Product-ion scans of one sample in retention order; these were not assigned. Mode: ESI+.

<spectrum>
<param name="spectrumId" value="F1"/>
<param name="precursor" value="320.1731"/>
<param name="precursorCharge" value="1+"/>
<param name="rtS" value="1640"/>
<mz_array>100.048 105.070 107.055 112.966 120.917 125.061 126.065 130.972 133.026 144.916 144.965 145.087 147.041 147.075 152.914 152.989 154.883 171.049 172.190 177.055 177.924 198.925 199.932 200.925 202.870 209.868 214.060 214.861</mz_array>
<intensity_array>100 10 6 6 18 19 30 25 10 11 4 13 5 4 10 22 21 13 5 6 8 13 23 7 5 7 7 13</intensity_array>
</spectrum>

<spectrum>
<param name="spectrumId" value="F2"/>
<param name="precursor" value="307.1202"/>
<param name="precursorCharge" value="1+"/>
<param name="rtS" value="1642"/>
<mz_array>103.052 106.004 115.053 118.040 123.075 128.954 130.980 133.068 133.911 133.996 144.937 145.060 146.036 147.905 158.823 160.053 161.061 184.016 188.907 189.055 193.059 202.028 203.026 217.050 218.060 218.812 237.112 239.874</mz_array>
<intensity_array>10 8 24 61 19 15 10 75 8 10 12 15 95 14 25 15 94 16 17 41 10 41 13 100 11 9 9 16</intensity_array>
</spectrum>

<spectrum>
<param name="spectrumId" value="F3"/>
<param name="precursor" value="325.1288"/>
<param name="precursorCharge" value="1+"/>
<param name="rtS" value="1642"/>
<mz_array>104.994 105.916 106.924 114.941 120.879 122.101 123.029 129.000 130.946 139.911 145.101 150.025 150.954 162.915 170.868 175.041 175.902 176.879 182.889 188.925 202.909 203.199 212.896 220.911 221.067 225.088 264.877 290.849</mz_array>
<intensity_array>32 5 22 13 7 7 29 26 9 21 17 19 45 39 14 30 18 32 10 6 100 19 6 21 11 22 6 17</intensity_array>
</spectrum>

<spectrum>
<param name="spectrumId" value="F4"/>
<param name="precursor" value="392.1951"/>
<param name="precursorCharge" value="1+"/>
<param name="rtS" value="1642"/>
<mz_array>100.048 101.054 112.954 136.065 137.006 153.106 164.871 169.095 171.869 172.937 184.960 202.882 203.153 210.900 217.890 218.944 219.023 232.866 246.103 248.947 254.796 260.847 262.893 279.231 282.891 284.038 291.003 322.942</mz_array>
<intensity_array>100 25 13 42 13 22 46 38 25 50 13 29 15 13 33 27 16 19 14 26 20 16 18 17 20 30 14 24</intensity_array>
</spectrum>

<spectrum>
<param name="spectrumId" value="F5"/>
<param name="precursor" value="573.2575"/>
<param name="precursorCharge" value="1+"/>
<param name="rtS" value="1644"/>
<mz_array>115.040 152.086 195.107 209.088 236.003 271.124 301.075 314.138 325.137 327.125 341.805 343.141 344.155 346.828 347.133 350.006 376.952 416.952 430.204 436.762 457.202 459.214 461.745 467.084 501.241 501.575 503.223 573.259</mz_array>
<intensity_array>1 2 1 2 3 1 2 2 3 2 2 29 6 2 2 1 2 1 2 1 1 1 1 1 12 1 4 100</intensity_array>
</spectrum>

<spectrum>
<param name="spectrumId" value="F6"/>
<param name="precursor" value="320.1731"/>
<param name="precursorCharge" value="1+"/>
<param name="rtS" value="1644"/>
<mz_array>100.045 112.967 114.981 128.963 129.123 131.051 131.901 132.974 142.906 142.979 146.034 149.023 156.960 161.059 165.078 165.116 170.939 178.888 184.893 190.950 202.916 204.813 210.972 220.923 249.304 254.840 294.824 317.110</mz_array>
<intensity_array>73 47 43 40 11 9 21 31 79 8 16 11 100 22 43 8 10 17 9 11 15 8 8 9 13 21 20 17</intensity_array>
</spectrum>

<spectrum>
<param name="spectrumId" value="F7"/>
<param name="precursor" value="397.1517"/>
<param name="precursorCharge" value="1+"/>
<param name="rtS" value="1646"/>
<mz_array>136.063 144.961 161.054 165.157 169.054 176.102 181.903 194.107 201.894 202.911 202.947 212.915 215.939 220.913 220.969 221.142 222.914 227.912 232.875 262.872 264.128 269.063 274.930 276.910 285.165 321.883 333.260 377.282</mz_array>
<intensity_array>16 31 13 9 18 12 30 22 12 12 35 12 31 100 9 9 35 11 34 18 58 10 89 17 9 21 69 17</intensity_array>
</spectrum>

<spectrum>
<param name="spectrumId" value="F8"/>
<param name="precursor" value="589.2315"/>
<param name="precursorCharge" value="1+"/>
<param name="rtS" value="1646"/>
<mz_array>115.080 154.022 172.214 215.065 243.071 247.777 258.148 260.794 265.879 298.300 300.191 307.204 317.046 321.110 345.204 354.794 355.132 362.149 382.857 409.334 419.165 461.680 471.226 472.565 526.763 543.379 571.227 572.218</mz_array>
<intensity_array>18 15 18 9 100 13 34 10 23 9 9 12 13 56 10 9 37 11 18 17 18 11 26 78 12 11 33 40</intensity_array>
</spectrum>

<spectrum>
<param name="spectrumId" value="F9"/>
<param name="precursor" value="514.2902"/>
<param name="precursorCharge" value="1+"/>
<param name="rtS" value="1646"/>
<mz_array>100.044 109.100 115.072 117.053 125.059 135.064 137.099 157.059 169.126 181.080 209.074 243.131 256.917 258.863 261.907 272.802 281.826 327.022 334.117 338.884 347.916 350.952 360.688 385.208 393.063 397.858 447.234 500.359</mz_array>
<intensity_array>100 66 10 28 25 33 29 33 24 22 47 56 24 51 41 14 18 25 25 19 9 10 11 67 40 14 10 9</intensity_array>
</spectrum>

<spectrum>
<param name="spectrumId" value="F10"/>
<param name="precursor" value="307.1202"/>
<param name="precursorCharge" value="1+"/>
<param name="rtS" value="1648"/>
<mz_array>103.053 105.072 106.974 115.053 118.041 128.025 133.065 146.038 152.877 161.061 170.923 171.046 172.935 173.055 174.031 175.035 176.040 184.895 186.887 189.060 192.881 202.029 202.915 216.037 217.051 218.055 229.044 262.889</mz_array>
<intensity_array>10 6 10 23 36 12 38 28 4 56 9 5 8 5 15 7 9 11 5 7 10 46 9 8 100 17 14 5</intensity_array>
</spectrum>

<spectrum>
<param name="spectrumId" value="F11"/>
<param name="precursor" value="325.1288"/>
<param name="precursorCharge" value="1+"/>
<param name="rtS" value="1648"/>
<mz_array>102.959 115.048 122.945 129.029 133.062 139.917 141.066 141.904 142.046 144.956 148.832 152.917 157.000 158.113 158.133 160.986 170.903 176.955 192.052 202.913 203.081 207.211 211.176 220.917 222.842 243.816 244.881 259.944</mz_array>
<intensity_array>45 58 17 17 34 74 13 83 8 26 15 10 8 6 5 20 9 10 5 97 6 6 9 100 18 9 11 11</intensity_array>
</spectrum>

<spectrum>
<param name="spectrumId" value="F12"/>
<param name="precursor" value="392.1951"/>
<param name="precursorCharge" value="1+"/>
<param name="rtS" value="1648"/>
<mz_array>100.053 107.082 108.042 108.114 136.933 136.981 138.059 138.095 164.874 175.973 176.968 182.021 182.907 190.932 200.930 211.796 217.885 219.128 227.903 228.978 230.913 242.908 254.043 262.896 273.944 288.233 320.047 327.889</mz_array>
<intensity_array>6 20 100 8 24 13 9 24 23 11 13 15 28 26 32 18 27 6 21 16 32 17 24 30 7 7 10 8</intensity_array>
</spectrum>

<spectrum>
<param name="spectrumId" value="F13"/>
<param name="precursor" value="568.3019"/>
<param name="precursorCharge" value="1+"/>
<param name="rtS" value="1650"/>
<mz_array>100.006 100.048 101.050 143.068 310.850 424.923 434.776</mz_array>
<intensity_array>3 100 16 11 2 2 4</intensity_array>
</spectrum>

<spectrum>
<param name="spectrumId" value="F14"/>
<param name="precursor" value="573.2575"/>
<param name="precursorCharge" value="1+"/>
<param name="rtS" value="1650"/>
<mz_array>101.057 109.098 123.038 139.070 204.962 215.131 239.129 241.094 258.138 271.113 272.120 319.193 325.158 338.925 343.136 344.153 345.135 345.429 369.148 411.830 413.180 430.078 457.195 485.194 501.235 502.248 569.602 573.256</mz_array>
<intensity_array>5 1 4 1 1 1 3 1 2 7 2 3 6 1 25 2 1 1 2 1 2 1 3 1 8 2 1 100</intensity_array>
</spectrum>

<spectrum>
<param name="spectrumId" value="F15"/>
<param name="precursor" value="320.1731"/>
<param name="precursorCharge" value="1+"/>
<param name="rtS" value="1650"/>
<mz_array>100.049 101.056 101.107 105.017 119.037 122.937 126.015 130.891 132.967 133.104 143.921 148.117 151.983 154.008 158.912 161.062 165.933 177.056 181.987 184.932 193.100 195.999 196.972 202.020 202.913 211.156 297.054 306.173</mz_array>
<intensity_array>100 26 9 12 10 22 18 32 15 21 13 21 10 22 16 18 23 8 24 29 13 11 29 14 54 12 9 10</intensity_array>
</spectrum>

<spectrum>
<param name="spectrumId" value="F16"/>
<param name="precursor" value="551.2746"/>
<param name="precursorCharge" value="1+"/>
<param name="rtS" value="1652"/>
<mz_array>100.051 132.839 141.054 149.056 161.056 181.127 227.001 229.162 229.211 230.007 281.287 283.144 295.061 295.101 295.150 311.184 321.104 330.967 331.159 384.667 390.796 424.197 431.347 437.228 491.265 508.840 535.230 551.275</mz_array>
<intensity_array>27 8 22 44 8 25 100 45 8 8 9 14 15 10 13 23 9 19 26 8 35 10 16 14 21 22 37 10</intensity_array>
</spectrum>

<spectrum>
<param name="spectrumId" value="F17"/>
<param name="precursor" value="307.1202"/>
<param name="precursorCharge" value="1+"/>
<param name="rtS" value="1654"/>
<mz_array>103.051 104.055 105.064 113.044 118.041 123.076 128.964 133.062 133.996 135.087 145.057 146.035 160.054 160.955 161.060 162.059 174.039 177.047 188.915 189.055 190.059 202.029 205.056 206.855 213.044 215.032 217.050 225.077</mz_array>
<intensity_array>8 4 9 4 25 4 8 26 10 5 10 13 10 7 46 4 3 5 10 24 5 40 5 6 3 4 100 3</intensity_array>
</spectrum>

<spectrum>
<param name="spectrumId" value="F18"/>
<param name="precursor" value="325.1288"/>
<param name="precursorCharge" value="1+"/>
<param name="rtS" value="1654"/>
<mz_array>103.966 107.089 127.047 137.963 140.910 154.191 170.868 172.075 176.950 178.945 181.863 182.027 184.898 184.945 185.904 186.073 188.913 191.018 191.077 202.909 202.972 208.960 209.005 220.917 222.868 232.077 273.755 295.359</mz_array>
<intensity_array>40 36 19 28 12 10 37 41 12 21 100 20 57 11 42 9 26 40 15 70 10 62 12 67 15 28 72 10</intensity_array>
</spectrum>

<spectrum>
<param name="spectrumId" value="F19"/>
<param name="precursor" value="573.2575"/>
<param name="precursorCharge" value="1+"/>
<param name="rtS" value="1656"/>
<mz_array>170.093 187.099 187.136 253.115 271.133 284.934 312.039 343.140 344.149 345.140 345.349 352.919 371.870 392.925 400.700 400.841 413.167 428.497 485.198 485.994 486.186 501.239 502.234 503.673 573.259</mz_array>
<intensity_array>2 1 1 2 2 1 2 42 2 1 1 1 2 1 2 2 1 3 2 1 1 16 5 1 100</intensity_array>
</spectrum>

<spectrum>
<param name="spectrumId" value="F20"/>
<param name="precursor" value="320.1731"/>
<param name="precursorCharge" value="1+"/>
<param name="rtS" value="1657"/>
<mz_array>100.046 106.076 110.006 111.080 113.955 122.954 125.058 127.016 134.993 141.044 141.078 144.907 147.980 149.073 156.881 156.946 157.059 159.901 175.107 178.883 178.933 180.975 184.898 196.959 201.077 202.906 203.142 223.970</mz_array>
<intensity_array>100 15 22 17 9 20 26 6 18 7 9 24 32 5 42 49 22 9 45 9 16 19 8 13 9 31 16 12</intensity_array>
</spectrum>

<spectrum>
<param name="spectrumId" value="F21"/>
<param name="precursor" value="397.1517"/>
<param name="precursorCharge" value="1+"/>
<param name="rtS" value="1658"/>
<mz_array>115.072 123.030 126.060 144.947 146.069 149.100 154.981 158.978 159.085 161.005 166.854 175.072 182.909 182.975 192.977 202.084 214.977 217.887 220.921 221.109 245.203 259.859 274.820 280.887 293.063 310.149 361.169 373.958</mz_array>
<intensity_array>11 37 17 20 32 9 15 31 13 20 8 18 19 32 15 15 8 12 100 8 11 11 11 12 15 21 15 15</intensity_array>
</spectrum>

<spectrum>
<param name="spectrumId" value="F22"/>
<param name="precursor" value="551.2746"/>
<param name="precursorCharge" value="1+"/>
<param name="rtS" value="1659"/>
<mz_array>100.050 100.093 101.045 148.141 150.946 196.184 197.100 203.938 211.140 233.060 233.247 263.138 284.930 285.103 290.847 292.890 299.159 299.858 304.918 323.150 337.131 356.992 369.196 381.170 387.477 425.107 448.674 477.158</mz_array>
<intensity_array>100 7 8 7 9 14 37 30 13 70 6 7 30 33 20 32 36 12 6 6 6 39 9 12 11 6 8 13</intensity_array>
</spectrum>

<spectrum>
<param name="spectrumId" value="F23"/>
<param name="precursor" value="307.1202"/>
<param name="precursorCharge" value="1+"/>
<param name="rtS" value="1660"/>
<mz_array>103.052 106.002 112.970 115.057 118.045 119.045 133.063 134.067 135.006 135.073 141.035 146.039 160.047 161.061 162.064 174.031 174.971 177.054 180.967 189.053 202.027 202.912 203.027 214.028 217.053 218.054 219.878 229.048</mz_array>
<intensity_array>6 10 18 12 12 10 18 7 5 11 8 49 8 57 20 27 8 8 6 66 75 13 22 6 100 5 5 21</intensity_array>
</spectrum>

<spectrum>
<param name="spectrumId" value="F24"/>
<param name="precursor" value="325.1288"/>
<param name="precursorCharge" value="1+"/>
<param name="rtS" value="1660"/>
<mz_array>106.988 119.026 123.083 128.959 134.956 136.886 136.932 140.954 140.981 147.025 150.003 150.951 154.872 171.873 183.931 184.919 184.954 190.980 194.872 194.916 195.092 196.959 202.911 220.915 232.228 234.878 234.918 270.138</mz_array>
<intensity_array>82 16 13 13 50 23 33 36 40 11 12 18 21 26 13 39 25 48 62 10 43 11 100 94 14 45 16 28</intensity_array>
</spectrum>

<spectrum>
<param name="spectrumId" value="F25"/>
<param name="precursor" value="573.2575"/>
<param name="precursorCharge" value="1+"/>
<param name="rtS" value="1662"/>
<mz_array>113.122 149.056 181.082 195.972 212.886 253.136 271.117 273.121 316.894 324.932 343.141 343.724 344.147 346.144 418.681 420.778 429.227 454.814 457.196 485.206 487.260 489.237 501.238 502.258 503.121 517.233 561.702 573.259</mz_array>
<intensity_array>1 1 4 1 1 2 6 2 1 2 31 1 10 2 1 1 2 1 1 3 1 1 16 1 1 1 1 100</intensity_array>
</spectrum>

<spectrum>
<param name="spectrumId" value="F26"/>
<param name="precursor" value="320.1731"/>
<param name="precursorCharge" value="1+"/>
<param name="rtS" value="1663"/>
<mz_array>100.046 103.059 107.084 112.075 115.919 122.058 122.947 128.866 129.872 138.922 140.966 148.079 148.836 153.984 167.079 172.983 186.904 194.919 198.932 201.913 203.026 215.090 218.886 246.009 250.154 272.318 274.158 296.795</mz_array>
<intensity_array>100 9 10 16 17 20 19 14 13 20 30 23 45 14 26 22 28 17 55 13 23 46 12 13 12 12 18 14</intensity_array>
</spectrum>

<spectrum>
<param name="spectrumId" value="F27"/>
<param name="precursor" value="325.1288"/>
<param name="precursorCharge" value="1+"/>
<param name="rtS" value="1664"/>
<mz_array>101.954 106.071 116.980 123.064 126.871 140.905 143.084 145.098 146.052 171.863 175.897 180.894 184.898 194.871 196.935 202.906 203.892 204.113 204.180 208.940 219.155 219.876 220.867 220.913 240.885 262.879 281.245 313.811</mz_array>
<intensity_array>12 28 18 13 9 8 6 20 5 21 5 9 31 6 14 100 10 8 12 18 5 29 11 37 11 11 6 45</intensity_array>
</spectrum>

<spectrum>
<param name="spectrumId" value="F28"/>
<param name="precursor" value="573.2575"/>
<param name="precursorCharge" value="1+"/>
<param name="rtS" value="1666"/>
<mz_array>124.049 139.068 169.054 179.140 196.087 265.772 271.120 271.290 275.159 289.124 312.971 325.130 338.806 343.140 344.141 363.159 431.101 434.770 441.231 485.197 487.200 501.244 501.392 502.238 503.226 503.274 570.678 573.255</mz_array>
<intensity_array>3 2 1 2 1 1 9 1 1 2 1 4 1 28 3 1 1 1 2 2 1 10 1 7 2 2 1 100</intensity_array>
</spectrum>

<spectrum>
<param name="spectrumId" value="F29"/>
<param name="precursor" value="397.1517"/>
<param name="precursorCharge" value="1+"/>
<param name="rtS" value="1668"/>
<mz_array>101.058 105.065 112.994 136.059 140.010 148.960 153.985 159.116 184.034 192.881 192.953 196.922 196.951 212.958 217.052 221.893 224.870 232.056 233.250 244.931 246.101 275.015 277.919 308.932 311.224 311.792 316.937 341.127</mz_array>
<intensity_array>36 26 18 40 27 25 34 36 38 33 33 15 18 41 100 19 39 16 16 28 20 12 23 14 25 15 90 24</intensity_array>
</spectrum>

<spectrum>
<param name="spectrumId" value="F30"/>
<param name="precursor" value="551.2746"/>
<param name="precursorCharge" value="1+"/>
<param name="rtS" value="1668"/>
<mz_array>100.048 100.099 136.062 158.103 169.101 190.885 215.922 253.078 254.872 272.859 293.132 303.990 318.788 329.147 340.858 345.090 351.124 356.956 359.190 379.964 401.123 411.236 413.828 438.865 447.176 492.369 518.325 545.760</mz_array>
<intensity_array>100 4 18 13 7 7 4 6 5 11 8 7 4 17 11 4 4 5 7 8 8 14 13 3 11 3 3 3</intensity_array>
</spectrum>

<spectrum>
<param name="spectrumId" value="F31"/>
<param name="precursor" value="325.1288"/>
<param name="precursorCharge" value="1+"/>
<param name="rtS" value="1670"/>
<mz_array>112.964 126.873 127.876 129.041 140.914 144.944 146.967 147.044 152.900 154.898 160.967 177.868 184.076 184.906 186.905 193.109 194.901 202.911 210.934 212.162 214.111 215.052 219.885 220.917 233.832 247.081 281.872 302.826</mz_array>
<intensity_array>20 14 53 14 12 35 43 77 12 17 14 19 15 19 16 45 64 100 37 16 21 12 29 40 25 13 19 23</intensity_array>
</spectrum>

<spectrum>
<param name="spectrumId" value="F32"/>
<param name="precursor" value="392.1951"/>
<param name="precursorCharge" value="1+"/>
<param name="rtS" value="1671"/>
<mz_array>100.049 100.926 105.072 108.971 109.077 120.933 130.078 132.089 136.059 139.016 153.902 154.868 160.962 179.065 184.926 199.113 201.944 209.926 217.115 220.015 230.939 233.825 258.918 261.104 277.885 334.164 341.132 358.352</mz_array>
<intensity_array>100 6 7 31 37 5 5 10 21 71 21 25 38 7 59 8 12 38 8 57 6 9 23 13 27 13 9 5</intensity_array>
</spectrum>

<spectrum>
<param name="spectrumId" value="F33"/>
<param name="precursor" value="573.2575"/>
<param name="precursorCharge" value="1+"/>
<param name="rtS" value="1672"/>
<mz_array>102.053 111.017 140.007 153.984 163.074 167.103 209.122 253.099 262.818 271.130 289.137 325.120 342.097 343.138 344.144 345.134 348.946 380.770 397.145 466.102 475.203 481.101 481.230 481.355 501.228 502.224 503.236 573.255</mz_array>
<intensity_array>1 2 1 2 2 2 1 4 2 6 1 2 1 45 3 2 1 1 2 1 1 11 1 3 12 3 2 100</intensity_array>
</spectrum>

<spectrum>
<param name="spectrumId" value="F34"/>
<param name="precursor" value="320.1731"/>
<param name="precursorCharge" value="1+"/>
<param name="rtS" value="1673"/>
<mz_array>100.018 100.046 100.921 101.049 112.963 120.967 122.952 125.060 144.926 151.064 156.956 176.949 177.048 177.082 184.889 186.916 186.955 190.013 190.231 195.077 196.961 198.059 198.930 203.140 237.089 237.994 244.874 306.142</mz_array>
<intensity_array>8 100 5 21 13 11 20 5 10 11 6 12 8 8 8 9 5 5 4 16 12 17 15 13 13 17 22 6</intensity_array>
</spectrum>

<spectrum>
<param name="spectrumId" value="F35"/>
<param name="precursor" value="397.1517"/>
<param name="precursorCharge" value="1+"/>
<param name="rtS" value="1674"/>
<mz_array>121.105 123.078 133.094 136.062 137.095 140.068 143.044 149.094 181.777 182.921 185.997 194.082 197.903 204.908 205.948 218.934 232.959 238.172 243.927 248.900 258.880 273.026 295.874 304.861 323.657 388.019 392.827</mz_array>
<intensity_array>28 22 100 16 19 29 16 18 12 12 10 26 19 69 16 23 27 32 38 16 23 9 49 12 10 8 24</intensity_array>
</spectrum>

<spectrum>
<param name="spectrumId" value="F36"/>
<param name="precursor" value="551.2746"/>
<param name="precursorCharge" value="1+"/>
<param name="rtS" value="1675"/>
<mz_array>100.043 100.089 107.049 121.100 123.009 159.040 176.105 221.074 238.966 239.145 269.136 286.919 310.810 314.828 323.088 392.674 403.789 405.845 421.207 426.841 449.034 475.711 481.518 483.221 493.651 512.985 536.775 542.529</mz_array>
<intensity_array>100 7 30 23 11 6 32 50 23 25 43 19 27 34 6 7 20 7 31 30 14 16 11 16 11 11 18 7</intensity_array>
</spectrum>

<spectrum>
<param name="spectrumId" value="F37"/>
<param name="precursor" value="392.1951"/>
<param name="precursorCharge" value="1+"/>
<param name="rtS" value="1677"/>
<mz_array>100.046 101.047 122.945 130.065 150.096 156.865 159.908 163.043 170.059 172.125 180.961 186.908 199.887 200.903 220.917 223.123 224.883 226.060 228.875 233.130 257.893 258.884 270.879 274.839 279.164 287.840 312.079 337.954</mz_array>
<intensity_array>100 43 38 51 34 33 28 38 16 20 26 56 54 12 46 25 41 27 60 17 44 33 55 29 37 25 19 55</intensity_array>
</spectrum>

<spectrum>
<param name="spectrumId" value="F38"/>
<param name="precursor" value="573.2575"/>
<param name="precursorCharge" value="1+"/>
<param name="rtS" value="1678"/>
<mz_array>101.045 123.043 141.084 160.083 176.979 229.005 253.105 289.135 311.224 325.118 343.140 345.140 368.002 376.836 385.271 387.157 394.828 405.976 414.166 476.209 485.206 501.231 502.244 502.657 503.247 529.501 570.630 573.259</mz_array>
<intensity_array>2 2 1 2 1 1 2 3 2 2 25 2 1 1 1 3 1 2 1 3 2 18 5 1 3 1 1 100</intensity_array>
</spectrum>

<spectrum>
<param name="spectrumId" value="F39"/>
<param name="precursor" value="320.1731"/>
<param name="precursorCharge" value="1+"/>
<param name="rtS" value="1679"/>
<mz_array>100.047 103.130 117.014 118.974 126.957 128.949 129.884 136.177 140.920 142.039 144.060 145.096 147.104 160.052 161.892 169.945 176.964 189.053 198.937 202.910 208.001 212.913 227.173 235.026 241.977 244.985 260.873</mz_array>
<intensity_array>100 8 23 8 9 12 15 7 46 22 39 21 7 28 11 23 41 23 16 24 10 15 6 7 8 14 23</intensity_array>
</spectrum>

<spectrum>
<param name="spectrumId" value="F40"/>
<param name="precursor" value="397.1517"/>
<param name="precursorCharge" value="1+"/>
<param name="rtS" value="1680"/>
<mz_array>107.055 114.093 147.008 148.064 149.852 160.929 175.859 177.019 181.904 200.919 202.903 208.897 209.072 216.042 216.932 227.847 232.756 232.837 243.893 245.104 252.105 255.080 258.889 275.007 285.070 304.902 340.166 387.713</mz_array>
<intensity_array>47 28 14 7 7 12 9 50 58 28 75 100 7 7 24 28 16 7 14 28 7 50 8 7 7 12 19 7</intensity_array>
</spectrum>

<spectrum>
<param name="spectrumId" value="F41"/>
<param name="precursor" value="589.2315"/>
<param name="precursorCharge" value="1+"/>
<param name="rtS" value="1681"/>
<mz_array>130.088 139.073 186.135 187.069 191.067 220.048 222.136 226.066 229.101 260.994 273.135 317.893 322.150 326.133 343.211 346.915 350.014 351.162 351.797 353.174 385.926 413.202 428.076 442.969 471.281 519.227 556.205 568.729</mz_array>
<intensity_array>46 46 100 39 90 18 38 14 20 12 42 73 12 72 60 27 23 24 13 23 14 20 27 23 17 19 15 15</intensity_array>
</spectrum>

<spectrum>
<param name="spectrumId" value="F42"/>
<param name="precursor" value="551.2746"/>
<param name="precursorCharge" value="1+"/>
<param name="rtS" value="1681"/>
<mz_array>100.046 123.044 124.990 145.023 158.999 181.107 210.086 213.205 214.947 227.132 231.127 237.151 243.903 244.938 284.985 340.699 341.127 341.161 343.038 379.798 417.775 418.864 456.792 469.449 479.803 488.591 540.943 548.823</mz_array>
<intensity_array>100 44 35 36 29 20 37 9 9 12 21 84 18 24 10 9 17 10 10 14 8 19 17 9 48 9 8 10</intensity_array>
</spectrum>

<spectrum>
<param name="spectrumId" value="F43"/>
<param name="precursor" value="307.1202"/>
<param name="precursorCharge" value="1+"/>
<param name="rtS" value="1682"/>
<mz_array>101.059 103.056 105.033 115.054 116.969 118.038 119.011 128.945 131.050 133.064 136.078 136.997 143.922 144.920 146.035 150.987 158.034 160.903 161.060 162.109 174.032 186.912 189.055 202.028 202.909 217.051 243.021 244.875</mz_array>
<intensity_array>9 7 9 6 10 17 11 11 5 19 7 6 8 7 20 11 11 6 35 10 19 11 13 28 7 100 5 10</intensity_array>
</spectrum>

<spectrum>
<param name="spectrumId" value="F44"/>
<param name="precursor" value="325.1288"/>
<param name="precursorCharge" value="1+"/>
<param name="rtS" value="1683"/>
<mz_array>107.078 116.974 118.945 118.999 121.116 122.984 128.944 133.025 133.104 135.855 136.881 136.929 140.928 160.962 163.949 167.095 170.870 171.866 178.921 183.069 202.910 204.910 232.954 233.853 237.083 238.055 239.917 249.838</mz_array>
<intensity_array>13 64 17 22 7 25 68 9 26 14 40 10 42 30 13 27 61 49 35 33 100 18 36 9 35 58 50 33</intensity_array>
</spectrum>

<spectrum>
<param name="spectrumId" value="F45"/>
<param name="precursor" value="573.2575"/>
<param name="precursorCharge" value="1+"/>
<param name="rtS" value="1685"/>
<mz_array>140.063 201.154 212.064 216.971 253.102 271.113 287.710 289.117 292.989 296.836 325.122 343.140 344.150 347.756 401.796 413.182 429.208 457.182 458.193 459.205 464.334 485.199 498.282 501.231 502.248 504.234 504.884 573.254</mz_array>
<intensity_array>1 1 2 3 2 6 1 2 2 1 2 36 5 2 1 3 1 1 1 1 1 4 1 9 5 1 1 100</intensity_array>
</spectrum>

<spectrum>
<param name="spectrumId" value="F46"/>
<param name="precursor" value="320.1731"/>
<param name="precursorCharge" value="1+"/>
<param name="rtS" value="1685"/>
<mz_array>100.050 105.074 105.125 107.967 108.966 112.968 119.004 122.092 134.984 136.877 136.905 139.915 139.959 143.089 144.915 152.899 156.960 158.911 158.956 166.918 172.789 180.966 187.933 198.918 217.053 217.218 220.919 274.827</mz_array>
<intensity_array>100 43 8 26 26 27 47 43 23 28 18 66 9 25 33 34 95 24 75 21 14 38 48 17 40 17 61 42</intensity_array>
</spectrum>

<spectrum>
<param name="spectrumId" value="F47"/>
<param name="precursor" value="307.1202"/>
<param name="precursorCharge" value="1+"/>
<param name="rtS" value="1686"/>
<mz_array>103.056 105.072 107.045 115.056 118.042 133.065 133.996 142.961 143.917 144.931 145.066 149.023 156.972 158.039 159.041 161.059 162.066 174.029 189.059 202.029 202.905 203.033 216.039 217.049 218.059 220.907 241.038 244.880</mz_array>
<intensity_array>10 11 14 9 33 62 7 7 15 7 15 7 11 15 8 57 25 22 40 56 13 7 8 100 16 9 8 7</intensity_array>
</spectrum>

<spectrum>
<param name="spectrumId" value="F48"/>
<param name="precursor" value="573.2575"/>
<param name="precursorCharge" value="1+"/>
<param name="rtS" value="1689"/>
<mz_array>119.117 141.051 143.061 155.062 192.008 229.136 253.104 271.124 272.119 289.110 291.846 313.167 326.129 343.137 343.232 343.866 344.144 350.201 368.795 383.180 402.097 402.146 429.172 430.216 485.208 501.235 502.228 573.257</mz_array>
<intensity_array>1 2 3 1 1 1 3 3 2 2 1 1 1 45 1 2 3 1 3 1 4 2 2 2 4 8 3 100</intensity_array>
</spectrum>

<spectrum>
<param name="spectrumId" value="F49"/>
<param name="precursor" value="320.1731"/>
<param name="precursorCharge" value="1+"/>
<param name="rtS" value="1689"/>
<mz_array>100.007 100.047 100.928 105.032 111.969 114.967 120.948 122.946 124.953 136.084 139.911 141.920 147.972 169.114 171.102 174.867 176.960 184.887 196.971 198.103 200.985 201.053 202.911 205.051 238.903 243.067 260.866 261.914</mz_array>
<intensity_array>6 100 14 18 8 18 11 30 9 4 20 17 18 16 14 4 22 15 14 7 5 7 36 16 6 15 6 6</intensity_array>
</spectrum>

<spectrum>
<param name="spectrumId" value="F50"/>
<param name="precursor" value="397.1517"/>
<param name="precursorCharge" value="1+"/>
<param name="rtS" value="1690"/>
<mz_array>112.989 114.090 123.082 127.061 134.899 136.069 151.944 159.114 190.922 201.875 204.023 211.837 218.933 220.925 226.889 237.861 239.200 244.929 260.037 260.819 260.887 262.957 269.102 270.222 280.914 283.875 322.873 371.689</mz_array>
<intensity_array>23 18 15 26 24 24 9 39 19 18 100 14 20 27 31 27 22 13 12 11 17 15 14 18 25 16 24 13</intensity_array>
</spectrum>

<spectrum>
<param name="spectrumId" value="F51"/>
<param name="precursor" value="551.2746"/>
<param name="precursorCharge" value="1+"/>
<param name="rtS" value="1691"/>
<mz_array>100.046 104.105 107.086 125.019 191.060 195.119 197.990 225.071 238.908 242.928 256.898 269.792 274.060 279.133 301.178 301.826 313.146 314.165 331.140 354.761 364.218 378.816 402.997 443.184 456.924 471.309 513.407 528.861</mz_array>
<intensity_array>77 40 15 45 8 9 7 46 18 7 10 7 32 24 11 12 15 17 8 29 17 13 13 100 12 6 18 7</intensity_array>
</spectrum>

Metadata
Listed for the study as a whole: Human, Rat, Mouse, Monkey
Acquired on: 6530 QTOF/MS
This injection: time: 4 h; material: liver microsomes
Data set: sildenafil citrate in vitro metabolism data at human, rat, mouse, monkey, dog microsome
